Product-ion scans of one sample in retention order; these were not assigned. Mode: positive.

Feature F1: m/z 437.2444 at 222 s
116.0706   0.07 | 147.0437   0.81 | 148.0479   0.10 | 201.0553   0.29 | 203.1185   0.11 | 204.1010   0.84 | 205.1041   0.10 | 206.1196   0.09 | 213.1273   0.18 | 218.1174   0.08 | 221.1276   0.25 | 223.1460   0.08 | 256.0566   0.13 | 274.1893   0.13 | 275.1745   0.37 | 292.2011   1.00 | 293.2050   0.14 | 294.2162   0.10 | 298.1063   0.13 | 323.0958   0.09 | 421.2112   0.06 | 422.1611   0.21

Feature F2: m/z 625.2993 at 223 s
116.0685   0.04 | 120.0819   0.10 | 187.1079   0.39 | 222.0995   0.07 | 235.1081   0.06 | 263.1399   0.04 | 264.1422   0.04 | 274.1194   0.09 | 292.1311   0.07 | 335.1753   0.03 | 363.1751   0.05 | 393.9685   0.06 | 411.2027   0.06 | 415.9707   0.03 | 455.9826   0.03 | 475.9999   0.03 | 477.9842   0.09 | 540.0066   0.14 | 541.0116   0.04 | 558.0120   0.04 | 622.0295   1.00 | 623.0328   0.42

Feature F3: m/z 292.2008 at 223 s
91.0543   0.07 | 117.0335   0.04 | 119.0500   0.27 | 120.0500   0.02 | 120.0833   0.03 | 129.1389   0.02 | 144.0866   0.03 | 145.0324   0.03 | 147.0437   1.00 | 148.0479   0.09 | 149.0566   0.08 | 177.0571   0.04 | 196.0852   0.02 | 204.1025   0.12 | 205.0962   0.05 | 206.1047   0.03 | 227.0884   0.02

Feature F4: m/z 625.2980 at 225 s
120.0809   0.03 | 177.0493   0.04 | 187.1071   0.24 | 217.0956   0.04 | 222.0972   0.07 | 235.1045   0.04 | 263.1393   0.09 | 264.1332   0.03 | 274.1186   0.09 | 281.1506   0.04 | 287.9408   0.03 | 393.9618   0.05 | 411.2106   0.04 | 413.9741   0.04 | 415.9785   0.03 | 455.9979   0.04 | 475.9982   0.03 | 477.9821   0.06 | 540.0048   0.17 | 558.0153   0.04 | 622.0286   1.00 | 623.0319   0.26

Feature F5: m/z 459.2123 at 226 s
117.0332   0.04 | 120.0834   0.02 | 133.1027   0.02 | 145.0291   0.30 | 146.0289   0.04 | 149.0593   0.04 | 177.0544   1.00 | 178.0571   0.15 | 213.1247   0.03 | 248.1257   0.04 | 265.1494   0.09

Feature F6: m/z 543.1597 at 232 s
86.0986   0.08 | 109.0296   0.04 | 146.0597   1.00 | 147.0621   0.08 | 162.0543   0.14 | 174.0543   0.18 | 175.0420   0.03 | 175.1180   0.05 | 177.0547   0.12 | 187.1076   0.03 | 190.0501   0.08 | 191.0514   0.03 | 192.0666   0.16 | 193.0654   0.03 | 208.0592   0.07 | 209.1005   0.04 | 214.1509   0.04 | 216.1400   0.03 | 225.1210   0.03 | 263.1344   0.05 | 269.1242   0.04 | 318.1060   0.03

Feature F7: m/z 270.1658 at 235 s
84.0774   0.05 | 105.0687   0.06 | 112.1129   0.14 | 113.1174   0.06 | 119.0501   0.26 | 129.1391   0.07 | 135.0818   0.05 | 147.0440   1.00 | 148.0491   0.11 | 149.0531   0.08 | 150.0659   0.10 | 151.0734   0.10 | 155.1183   0.15 | 163.0757   0.34 | 164.0825   0.07 | 165.0898   0.07 | 176.0432   0.06 | 191.0708   0.72 | 192.0760   0.14 | 204.1015   0.12 | 212.1738   0.07 | 248.1285   0.08

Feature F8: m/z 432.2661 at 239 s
84.0789   0.14 | 86.0977   0.16 | 127.0615   0.07 | 130.0819   0.11 | 136.0762   1.00 | 137.0794   0.12 | 147.1139   0.38 | 187.1087   0.15 | 200.1846   0.07 | 207.0635   0.07 | 215.1036   0.27 | 249.1608   0.36 | 251.1012   0.09 | 260.1937   0.23 | 261.1982   0.08 | 277.1567   0.09 | 279.0979   0.35 | 280.0990   0.07 | 328.1897   0.20 | 378.1636   0.31 | 392.1788   0.11 | 430.2337   0.14

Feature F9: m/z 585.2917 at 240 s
108.0409   0.03 | 116.0696   0.07 | 120.0815   0.10 | 122.0589   0.09 | 126.0567   0.05 | 138.0542   0.19 | 144.1021   0.04 | 166.0498   1.00 | 167.0538   0.10 | 170.1181   0.03 | 181.0972   0.06 | 184.0715   0.04 | 213.1223   0.06 | 233.1680   0.03 | 251.1353   0.07 | 263.1385   0.04 | 277.1539   0.03 | 295.1655   0.24 | 323.1658   0.04 | 541.2683   0.04 | 542.2665   0.05 | 585.2929   0.15

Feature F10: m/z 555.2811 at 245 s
116.0700   0.02 | 120.0831   0.04 | 136.0394   1.00 | 136.0798   0.02 | 137.0429   0.06 | 147.0433   0.03 | 170.1174   0.02 | 204.0982   0.03 | 215.1419   0.02 | 217.1200   0.02 | 221.1273   0.11 | 233.1572   0.02 | 249.1290   0.02 | 263.1233   0.02 | 265.1556   0.18 | 266.1575   0.05 | 267.1646   0.02 | 293.1427   0.03 | 333.0972   0.02 | 511.2557   0.10 | 520.3239   0.02 | 555.2845   0.07

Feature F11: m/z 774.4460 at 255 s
126.0209   0.10 | 207.0723   0.02 | 229.1579   0.02 | 311.0773   0.02 | 316.1481   0.03 | 337.2470   0.03 | 355.2675   0.03 | 462.2650   0.29 | 463.2774   0.07 | 464.2408   0.02 | 480.2769   1.00 | 481.2790   0.30 | 482.2822   0.10 | 498.2892   0.29 | 499.3018   0.07 | 516.3024   0.10 | 517.2932   0.03

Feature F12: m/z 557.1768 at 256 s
116.0719   0.07 | 126.0215   0.09 | 136.0407   0.14 | 146.0597   1.00 | 147.0644   0.10 | 159.1145   0.09 | 162.0539   0.27 | 174.0547   0.23 | 177.0585   0.06 | 190.0485   0.25 | 192.0659   0.15 | 197.1338   0.06 | 215.1357   0.06 | 222.0750   0.19 | 227.1343   0.06 | 337.2507   0.06 | 462.2597   0.07 | 518.2323   0.07 | 536.2300   0.09 | 537.2327   0.07 | 554.2510   0.12 | 555.2471   0.14

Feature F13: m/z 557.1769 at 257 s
95.0851   0.05 | 109.0290   0.06 | 120.0779   0.07 | 123.0784   0.06 | 126.0224   0.06 | 136.0362   0.05 | 137.0754   0.05 | 138.0524   0.06 | 145.0522   0.05 | 146.0596   1.00 | 158.0912   0.05 | 162.0557   0.20 | 174.0570   0.30 | 177.0540   0.12 | 190.0496   0.09 | 192.0653   0.13 | 192.1025   0.08 | 222.0699   0.06 | 263.1418   0.05 | 536.2350   0.08 | 554.2444   0.07 | 555.2512   0.05

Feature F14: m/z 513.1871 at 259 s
126.0219   0.07 | 135.1164   0.02 | 144.0826   0.04 | 145.0276   0.19 | 147.1177   0.03 | 159.1171   0.05 | 177.0546   1.00 | 178.0585   0.13 | 185.1296   0.02 | 199.1524   0.03 | 208.0684   0.03 | 209.1326   0.04 | 211.1486   0.02 | 213.1668   0.04 | 227.1409   0.05 | 227.1779   0.02 | 229.1611   0.03 | 283.0968   0.03 | 319.2439   0.05 | 335.2401   0.02 | 337.2503   0.16 | 462.2656   0.09

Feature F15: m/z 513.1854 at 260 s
126.0216   0.17 | 145.0280   0.27 | 146.0316   0.08 | 157.0990   0.04 | 159.1182   0.04 | 171.1152   0.04 | 177.0547   1.00 | 178.0578   0.16 | 185.1332   0.05 | 187.1525   0.04 | 199.1463   0.07 | 208.0656   0.05 | 209.1324   0.08 | 211.1491   0.04 | 213.1653   0.05 | 225.1642   0.05 | 227.1426   0.07 | 227.1821   0.05 | 319.2408   0.12 | 337.2470   0.15 | 353.2475   0.05 | 462.2675   0.21

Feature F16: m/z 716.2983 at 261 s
93.0728   0.07 | 116.0698   0.12 | 136.0813   0.08 | 147.1150   0.07 | 174.0576   0.09 | 177.0471   0.12 | 187.0830   0.08 | 190.0500   0.11 | 207.0654   0.22 | 209.0782   0.09 | 223.1044   0.07 | 234.0882   0.06 | 267.1562   0.10 | 460.1660   0.08 | 463.1796   0.08 | 536.2273   0.07 | 536.2759   0.07 | 538.2292   0.07 | 538.2668   0.15 | 554.2419   0.10 | 556.2257   0.07 | 716.2999   1.00

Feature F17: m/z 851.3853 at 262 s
129.1051   0.04 | 145.0276   0.07 | 147.0440   0.11 | 177.0539   1.00 | 178.0574   0.14 | 191.0551   0.04 | 208.0616   0.06 | 218.1164   0.05 | 235.1452   0.24 | 236.1481   0.05 | 248.1222   0.06 | 261.1035   0.04 | 265.0966   0.04 | 265.1536   0.60 | 266.1573   0.26 | 267.1523   0.04 | 291.1315   0.08 | 411.1901   0.46 | 412.1946   0.16 | 441.1988   0.69 | 442.2114   0.16 | 462.2664   0.10

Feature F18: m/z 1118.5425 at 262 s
177.0549   0.06 | 178.0577   0.05 | 204.0879   0.02 | 265.1533   0.12 | 291.1563   0.03 | 441.1993   1.00 | 442.2039   0.21 | 443.2079   0.04 | 444.2053   0.03 | 498.2803   0.03

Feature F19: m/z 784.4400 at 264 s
86.0991   0.07 | 147.0443   0.10 | 178.0610   0.07 | 190.0476   0.08 | 192.0737   0.08 | 205.1221   0.07 | 207.0669   0.20 | 209.0578   0.08 | 213.1217   0.09 | 215.1393   1.00 | 216.1431   0.15 | 229.1491   0.10 | 299.1755   0.07 | 336.1025   0.07 | 356.1827   0.07 | 360.0808   0.07 | 395.1153   0.08 | 411.1943   0.09 | 441.2131   0.09 | 480.2732   0.10 | 668.2545   0.10 | 781.3886   0.08

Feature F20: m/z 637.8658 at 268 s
136.0759   0.12 | 171.1541   0.12 | 177.0534   0.17 | 190.0508   0.10 | 199.1350   0.13 | 199.1779   0.36 | 207.0689   0.11 | 208.0627   0.12 | 211.1461   0.10 | 213.1273   0.11 | 227.1736   1.00 | 228.1770   0.10 | 263.1328   0.12 | 326.2404   0.51 | 327.2413   0.16 | 349.1348   0.11 | 377.1330   0.10 | 397.3090   0.11 | 425.3063   0.23 | 475.2735   0.10 | 489.3036   0.14 | 520.3041   0.11

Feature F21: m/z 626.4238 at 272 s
116.0695   0.09 | 120.0780   0.13 | 177.0574   0.11 | 181.0455   0.10 | 183.1504   0.08 | 185.1279   0.14 | 191.0649   0.16 | 207.0654   0.08 | 209.0785   0.11 | 216.1401   0.07 | 227.1735   0.21 | 298.2138   0.21 | 311.2041   0.08 | 329.2140   0.12 | 395.9671   0.08 | 415.9683   0.07 | 477.9902   0.11 | 541.0069   0.18 | 559.0126   0.10 | 622.0507   0.09 | 623.0282   1.00 | 624.0325   0.46

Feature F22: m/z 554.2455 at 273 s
120.0849   0.06 | 148.0042   0.05 | 178.0623   0.10 | 184.0763   0.11 | 187.0991   0.05 | 189.1262   0.08 | 190.1642   0.06 | 196.1323   0.06 | 227.1364   0.07 | 243.1345   0.09 | 264.2001   0.08 | 265.1570   0.05 | 267.1705   0.07 | 413.2719   0.05 | 462.2746   0.07 | 502.2618   0.08 | 510.2105   0.05 | 518.2401   0.07 | 536.1818   0.07 | 536.2326   0.23 | 537.2258   0.06 | 554.2484   1.00

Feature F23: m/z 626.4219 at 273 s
116.0723   0.07 | 120.0792   0.06 | 147.0398   0.06 | 149.0936   0.08 | 177.0534   0.13 | 191.0708   0.08 | 208.0681   0.06 | 209.0731   0.10 | 216.1357   0.10 | 229.1571   0.08 | 278.1484   0.07 | 337.2522   0.10 | 381.2463   0.06 | 393.9716   0.06 | 453.2429   0.06 | 478.9769   0.08 | 479.9799   0.06 | 540.0206   0.08 | 541.0068   0.09 | 559.0123   0.09 | 623.0312   1.00 | 624.0353   0.44

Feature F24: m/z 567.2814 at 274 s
120.0815   0.07 | 121.1035   0.05 | 159.1147   0.04 | 162.0544   0.08 | 165.0661   0.08 | 177.0528   0.07 | 181.0462   0.05 | 184.0703   0.05 | 190.0488   0.09 | 192.0663   0.15 | 197.1081   0.11 | 208.0596   0.08 | 251.1817   0.05 | 255.1693   0.05 | 259.1071   0.21 | 260.1149   0.04 | 261.1225   1.00 | 262.1285   0.17 | 310.1869   0.04 | 338.1851   0.05 | 440.2526   0.04 | 565.3626   0.07

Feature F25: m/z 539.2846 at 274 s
125.0970   0.07 | 148.0035   1.00 | 149.0038   0.06 | 167.0725   0.05 | 177.0558   0.07 | 210.1104   0.06 | 211.1455   0.05 | 213.1696   0.05 | 337.2497   0.12 | 359.2240   0.08 | 377.2440   0.05 | 395.2560   0.25 | 396.2541   0.10 | 413.2624   0.19 | 414.2756   0.09 | 462.2706   0.05 | 484.2497   0.30 | 485.2512   0.12 | 486.2433   0.07 | 502.2542   0.14 | 503.2618   0.06 | 520.2820   0.06

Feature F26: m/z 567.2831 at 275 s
116.0678   0.14 | 120.0822   0.08 | 130.0566   0.11 | 149.1323   0.11 | 151.0424   0.09 | 162.0589   0.21 | 164.0392   0.10 | 164.0708   0.10 | 177.0565   0.11 | 183.1232   0.09 | 184.0718   0.15 | 185.1299   0.09 | 192.0644   0.16 | 193.0961   0.08 | 197.1091   0.32 | 244.1309   0.10 | 259.1078   0.18 | 261.1236   1.00 | 262.1215   0.13 | 310.1911   0.18 | 337.2625   0.11 | 565.3560   0.13

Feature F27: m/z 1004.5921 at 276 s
147.0466   0.11 | 174.0540   0.12 | 177.0557   0.12 | 190.0565   0.08 | 207.0663   0.16 | 208.0628   0.12 | 213.1247   0.08 | 229.1559   0.38 | 231.0723   0.08 | 261.0787   0.08 | 261.1695   0.13 | 359.1343   0.08 | 374.2443   0.80 | 375.2495   0.28 | 401.1123   0.07 | 462.2629   0.27 | 480.2861   0.09 | 481.2766   0.13 | 489.3051   1.00 | 490.3120   0.40 | 498.2975   0.09 | 554.2515   0.09

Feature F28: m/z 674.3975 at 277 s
147.1123   0.08 | 165.0934   0.11 | 177.0554   0.16 | 185.1254   0.07 | 187.1061   0.09 | 187.1436   1.00 | 188.1476   0.07 | 197.1251   0.07 | 207.0717   0.06 | 215.1393   0.76 | 216.1416   0.13 | 217.1414   0.07 | 246.1817   0.11 | 286.1739   0.54 | 287.1788   0.10 | 310.2233   0.07 | 371.2688   0.08 | 399.2523   0.12 | 462.2545   0.07 | 497.2172   0.08 | 514.2905   0.07 | 671.3170   0.07

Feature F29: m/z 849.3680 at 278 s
147.0426   0.28 | 177.0539   1.00 | 178.0605   0.08 | 218.1125   0.09 | 248.1273   0.07 | 323.0899   0.35 | 324.0938   0.07 | 326.2331   0.08 | 341.1136   0.06 | 411.1916   0.26 | 412.2001   0.07 | 439.1851   0.99 | 440.1834   0.17 | 465.1757   0.06 | 480.2582   0.06 | 557.2249   0.08 | 585.2234   0.33 | 586.2305   0.17 | 587.2314   0.08 | 615.2320   0.25 | 616.2328   0.17 | 849.3671   0.07

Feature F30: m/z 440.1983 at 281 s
136.0707   0.03 | 145.0282   0.15 | 169.0979   0.02 | 177.0547   1.00 | 178.0586   0.11 | 201.0565   0.04 | 203.1467   0.02 | 204.0856   0.02 | 229.1585   0.02 | 235.0869   0.03 | 248.1367   0.02 | 256.0573   0.04 | 265.1581   0.08 | 266.1561   0.03 | 291.0574   0.04 | 301.1820   0.03 | 319.1877   0.19 | 320.1967   0.03 | 323.0932   0.06 | 422.1621   0.02 | 440.1975   0.02

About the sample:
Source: Mus musculus
Instrument: maXis
Preparation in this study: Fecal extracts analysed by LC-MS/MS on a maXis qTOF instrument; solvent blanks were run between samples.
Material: feces
Time: 24 hours
Method: maXis qTOF, LC-MS/MS
Treatment: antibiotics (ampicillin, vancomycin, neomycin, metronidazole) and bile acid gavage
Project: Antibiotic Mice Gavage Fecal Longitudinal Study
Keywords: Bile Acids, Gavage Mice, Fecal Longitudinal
